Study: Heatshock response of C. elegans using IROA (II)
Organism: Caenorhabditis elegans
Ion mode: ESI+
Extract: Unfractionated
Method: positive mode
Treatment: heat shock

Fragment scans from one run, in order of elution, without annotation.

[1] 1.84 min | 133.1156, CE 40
abundant, over 30%	73.075 74.079
less abundant, 5 to 30%	70.065 71.068 72.072 87.082 131.090 133.116
low abundance, up to 5%	86.078 86.096

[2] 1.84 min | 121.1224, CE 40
abundant, over 30%	74.079 76.094 84.960
less abundant, 5 to 30%	72.072 73.075 73.084 74.060 75.063 75.091 102.970 119.072 119.089
low abundance, up to 5%	59.068 102.055

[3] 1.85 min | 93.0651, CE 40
abundant, over 30%	75.091 76.094 93.065
less abundant, 5 to 30%	56.965 72.937 73.084 90.948 91.058

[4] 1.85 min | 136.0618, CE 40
abundant, over 30%	74.079
less abundant, 5 to 30%	73.075 74.953 87.082 88.038 89.042 90.948 118.943 136.062
low abundance, up to 5%	56.943 72.937 73.065 134.091 134.100

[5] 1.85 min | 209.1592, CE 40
abundant, over 30%	102.082 103.086 104.089 105.092
less abundant, 5 to 30%	74.051 89.098 101.079 118.105 119.108 131.108 132.112 148.134 149.138 165.014

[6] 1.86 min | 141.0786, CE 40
abundant, over 30%	56.943 72.937 113.964 141.079
less abundant, 5 to 30%	74.953 84.959 88.932 89.940 90.948 113.019 116.972 118.943 130.966 131.975

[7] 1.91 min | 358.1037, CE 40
abundant, over 30%	141.079
less abundant, 5 to 30%	102.045 140.075

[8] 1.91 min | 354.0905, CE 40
abundant, over 30%	140.075 141.079
less abundant, 5 to 30%	99.035 100.039 101.042 138.069 139.072
low abundance, up to 5%	136.062 137.065

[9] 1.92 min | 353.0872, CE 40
abundant, over 30%	140.075 141.079
less abundant, 5 to 30%	99.035 136.062 137.065 138.069 139.072
low abundance, up to 5%	97.029 98.032 100.039

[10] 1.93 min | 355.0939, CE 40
abundant, over 30%	140.075 141.079
less abundant, 5 to 30%	101.042 102.045 139.072
low abundance, up to 5%	100.039

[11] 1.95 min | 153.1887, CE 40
abundant, over 30%	76.094 91.113 135.130
less abundant, 5 to 30%	59.060 75.091 87.054 88.058 89.097 90.073 106.068 108.066 118.943 119.135 134.127

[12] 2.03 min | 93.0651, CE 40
abundant, over 30%	72.937 75.091 76.094 93.065
less abundant, 5 to 30%	56.965 63.018 73.047 74.087 90.948 91.058
low abundance, up to 5%	84.960
